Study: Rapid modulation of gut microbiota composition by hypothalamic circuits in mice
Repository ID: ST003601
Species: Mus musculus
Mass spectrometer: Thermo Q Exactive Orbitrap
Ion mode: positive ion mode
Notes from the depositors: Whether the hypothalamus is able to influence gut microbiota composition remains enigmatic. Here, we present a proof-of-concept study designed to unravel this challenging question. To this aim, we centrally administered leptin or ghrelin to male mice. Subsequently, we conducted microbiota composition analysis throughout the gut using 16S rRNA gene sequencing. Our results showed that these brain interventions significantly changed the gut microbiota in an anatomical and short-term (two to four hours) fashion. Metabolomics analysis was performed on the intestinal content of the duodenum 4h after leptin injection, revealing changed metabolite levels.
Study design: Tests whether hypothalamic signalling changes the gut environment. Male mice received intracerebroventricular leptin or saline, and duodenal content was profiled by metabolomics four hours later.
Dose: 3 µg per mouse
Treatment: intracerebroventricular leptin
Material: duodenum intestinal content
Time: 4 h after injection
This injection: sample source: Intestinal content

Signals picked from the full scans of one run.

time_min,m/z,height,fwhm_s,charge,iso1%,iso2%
9.47,434.2063,2.5e5,19,-,-,-
9.47,350.1713,2.3e5,23,-,-,-
9.47,501.3032,1.3e5,26,-,-,-
9.47,247.1108,9.6e4,16,-,-,-
9.47,156.1384,8.6e4,19,-,-,-
9.47,116.0819,8.4e4,39,-,-,-
9.47,131.1624,7.1e4,16,-,-,-
9.53,147.0764,1.1e6,13,-,-,-
9.53,215.1389,1.1e6,26,-,-,-
9.53,456.2810,1.0e6,10,1,22,-
9.53,377.1844,6.7e5,16,-,-,-
9.53,332.1810,6.2e5,36,-,-,-
9.53,330.2019,6.2e5,23,-,-,-
9.53,397.2441,5.7e5,19,1,17,-
9.53,417.2339,4.0e5,23,-,-,-
9.53,346.1967,3.2e5,13,-,-,-
9.53,318.1476,2.1e5,16,-,-,-
9.53,128.0817,2.0e5,23,-,-,-
9.53,391.1990,1.6e5,19,-,-,-
9.53,190.1206,1.3e5,13,-,-,-
9.53,514.2862,1.2e5,16,-,-,-
9.53,197.0007,1.0e5,36,-,-,-
9.53,410.2391,1.0e5,16,-,-,-
9.58,239.0515,1.9e6,13,-,-,-
9.58,295.1284,1.0e6,13,1,13,-
9.58,286.1757,1.0e6,26,1,13,-
9.58,118.0931,9.0e5,10,-,-,-
9.58,423.2595,8.0e5,19,1,23,-
9.58,118.0948,5.9e5,10,-,-,-
9.58,462.2348,5.6e5,10,-,-,-
9.58,421.2440,5.5e5,10,-,-,-
9.58,533.2716,3.6e5,23,-,-,-
9.58,401.2389,2.9e5,39,-,-,-
9.58,460.2758,2.6e5,23,-,-,-
9.58,322.1425,2.0e5,23,-,-,-
9.58,760.5796,2.0e5,29,-,-,-
9.58,543.3134,1.8e5,23,-,-,-
9.58,217.1182,1.6e5,26,-,-,-
9.58,810.5987,1.2e5,29,-,-,-
9.58,132.0616,1.1e5,36,-,-,-
9.58,358.1967,9.0e4,32,-,-,-
9.58,380.1812,9.0e4,42,-,-,-
9.58,112.0756,8.7e4,32,-,-,-
9.63,77.0912,2.1e6,13,-,-,-
9.63,758.5684,9.2e5,23,-,-,-
9.63,247.1285,8.4e5,16,-,-,-
9.63,136.0426,7.9e5,13,-,-,-
9.63,644.3603,6.8e5,10,-,-,-
9.63,132.0988,6.4e5,19,-,-,-
9.63,380.2289,5.8e5,16,-,-,-
9.63,123.1024,4.7e5,13,-,-,-
9.63,396.2236,4.7e5,13,-,-,-
9.63,292.1319,4.2e5,29,-,-,-
9.63,318.1654,4.0e5,19,-,-,-
9.63,416.2498,4.0e5,23,-,-,-
9.63,494.2600,3.5e5,10,-,-,-
9.63,96.0808,2.6e5,19,-,-,-
9.63,456.3171,1.7e5,13,-,-,-
9.63,338.1703,1.6e5,23,-,-,-
9.63,423.2228,1.2e5,16,-,-,-
9.63,96.0444,7.6e4,39,-,-,-
9.63,429.2339,7.2e4,16,-,-,-
9.69,359.2284,1.9e6,10,1,21,-
9.69,159.1126,8.5e5,13,-,-,-
9.69,304.1861,8.1e5,19,1,12,-
9.69,144.9821,7.2e5,61,-,-,-
9.69,405.2339,6.0e5,13,-,-,-
9.69,118.0788,5.6e5,16,-,-,-
9.69,276.1338,5.6e5,10,-,-,-
9.69,703.3196,3.3e5,13,1,45,-
9.69,782.5672,3.3e5,26,-,-,-
9.69,430.2656,2.6e5,26,-,-,-
9.69,129.0659,2.6e5,52,-,-,-
9.69,415.2659,2.3e5,16,-,-,-
9.69,376.1859,2.3e5,19,-,-,-
9.69,382.1964,2.1e5,23,-,-,-
9.69,492.2451,2.0e5,32,-,-,-
9.69,201.1232,1.8e5,42,-,-,-
9.69,166.0805,1.5e5,32,-,-,-
9.69,587.3391,1.5e5,16,-,-,-
9.69,459.2444,1.4e5,13,-,-,-
9.69,409.2442,1.4e5,48,-,-,-
9.69,195.1227,1.3e5,71,-,-,-
9.69,126.0341,1.1e5,42,-,-,-
9.69,180.1018,1.1e5,16,-,-,-
9.69,502.4979,8.7e4,55,-,-,-
9.69,179.0485,7.5e4,29,-,-,-
9.69,117.0740,7.0e4,35,-,-,-
9.69,133.0608,6.5e4,32,-,-,-
9.69,81.0643,6.2e4,61,-,-,-
9.74,472.2761,1.3e6,13,1,23,-
9.74,272.1600,1.1e6,13,-,-,-
9.74,279.1336,9.4e5,13,1,15,-
9.74,336.1583,8.8e5,19,-,-,-
9.74,361.2076,7.4e5,29,-,-,-
9.74,399.2710,5.6e5,16,-,-,-
9.74,334.1967,4.7e5,23,-,-,-
9.74,486.2914,4.6e5,16,-,-,-
9.74,547.3075,4.3e5,10,-,-,-
9.74,458.2604,4.0e5,16,-,-,-
9.74,242.1495,3.7e5,13,-,-,-
9.74,83.0804,2.8e5,32,-,-,-
9.74,490.2872,2.0e5,26,-,-,-
9.74,348.1582,2.0e5,23,-,-,-
9.74,173.1285,1.9e5,23,-,-,-
9.74,141.1023,1.9e5,42,-,-,-
9.74,536.2713,1.5e5,23,-,-,-
9.74,127.0866,1.4e5,81,-,-,-
9.74,124.0227,1.1e5,42,-,-,-
9.74,115.0633,9.9e4,42,-,-,-
9.74,615.3342,9.6e4,19,-,-,-
9.74,106.0521,9.6e4,58,-,-,-
9.74,169.0971,7.8e4,35,-,-,-
9.74,136.0869,6.8e4,13,-,-,-
9.79,122.0269,1.8e6,64,-,-,-
9.79,343.1970,7.0e5,26,1,14,-
9.79,389.1815,5.7e5,19,-,-,-
9.79,148.0603,5.7e5,13,-,-,-
9.79,194.1174,4.9e5,16,-,-,-
9.79,401.2753,2.4e5,16,-,-,-
9.79,139.0502,1.2e5,29,-,-,-
9.85,294.1444,1.4e6,13,-,-,-
9.85,447.2444,9.9e5,13,-,-,-
9.85,146.0811,6.7e5,22,-,-,-
9.85,587.3030,6.1e5,13,-,-,-
9.85,306.1445,4.2e5,13,-,-,-
9.85,423.2346,2.7e5,13,-,-,-
9.85,531.3119,1.8e5,35,-,-,-
9.85,389.2022,1.4e5,16,-,-,-
9.85,476.2708,1.2e5,13,-,-,-
9.85,413.2390,1.0e5,13,-,-,-
9.85,126.0550,8.7e4,52,-,-,-
9.90,290.1706,1.9e6,23,1,13,-
9.90,203.1389,1.1e6,16,-,-,-
9.90,191.1048,1.0e6,10,-,-,-
9.90,118.0642,8.1e5,22,-,-,-
9.90,407.1938,3.1e5,10,-,-,-
9.90,428.2493,1.8e5,10,-,-,-
9.90,333.1847,1.1e5,29,-,-,-
9.90,517.2979,9.9e4,29,-,-,-
9.90,344.1817,9.9e4,16,-,-,-
9.90,415.2179,9.5e4,16,-,-,-
9.90,306.2786,8.8e4,13,-,-,-
9.96,531.2772,1.4e6,13,1,26,-
9.96,414.2341,1.2e6,13,-,-,-
9.96,74.0964,1.0e6,74,-,-,-
9.96,331.1971,8.9e5,22,1,16,-
9.96,324.1550,7.5e5,16,-,-,-
9.96,146.9803,3.7e5,48,-,-,-
9.96,403.2181,3.6e5,10,-,-,-
9.96,152.0704,2.1e5,60,-,-,-
9.96,251.1056,1.5e5,32,-,-,-
10.01,118.1195,1.4e6,29,-,-,-
10.01,118.0778,9.9e5,29,-,-,-
10.01,231.1451,5.3e5,13,-,-,-
10.01,302.1704,3.4e5,22,-,-,-
10.01,192.1016,2.7e5,25,-,-,-
10.01,152.0648,2.4e5,80,-,-,-
10.01,92.0023,2.2e5,16,-,-,-
10.01,440.3364,2.0e5,67,-,-,-
10.01,80.0369,8.3e4,48,-,-,-
10.06,140.0680,2.1e6,13,-,-,-
10.06,90.0549,1.6e6,55,-,-,-
10.06,253.1178,1.5e6,16,-,-,-
10.06,182.9850,5.9e5,58,-,-,-
10.06,406.1637,5.8e5,13,-,-,-
10.06,156.0420,5.7e5,13,-,-,-
10.06,780.1970,2.0e5,22,-,-,-
10.06,492.2114,1.5e5,13,-,-,-
10.11,118.0502,6.4e5,29,-,-,-
10.17,116.0645,1.1e6,13,-,-,-
10.17,116.0663,1.0e6,32,-,-,-
10.17,317.1816,9.8e5,25,-,-,-
10.17,489.2665,5.9e5,9,-,-,-
10.17,177.1344,4.1e5,13,-,-,-
10.17,233.1493,4.0e5,19,-,-,-
10.22,117.0677,2.1e6,13,-,-,-
10.22,245.1606,1.9e6,13,-,-,-
10.22,75.0757,1.2e6,13,-,-,-
10.22,320.1811,7.4e5,25,1,15,-
10.22,385.2551,4.1e5,13,-,-,-
10.22,417.2335,3.7e5,16,-,-,-
10.22,347.1920,3.5e5,22,-,-,-
10.22,161.0920,2.9e5,13,-,-,-
10.22,380.2288,1.9e5,9,-,-,-
10.22,444.2445,1.6e5,44,-,-,-
10.22,437.2023,1.5e5,19,-,-,-
10.27,246.1446,1.2e6,13,-,-,-
10.27,76.0757,1.1e6,13,-,-,-
10.27,115.0867,7.9e5,10,-,-,-
10.27,67.0418,6.0e5,119,-,-,-
10.27,492.2479,2.5e5,13,-,-,-
10.27,759.5710,2.2e5,22,-,-,-
10.27,454.2653,1.5e5,19,-,-,-
10.27,209.0920,1.1e5,19,-,-,-
10.33,141.0658,1.2e6,22,-,-,-
10.33,247.1286,1.0e6,13,-,-,-
10.33,334.1394,1.0e6,13,-,-,-
10.33,79.9897,8.8e5,13,-,-,-
10.33,62.0603,7.3e5,16,-,-,-
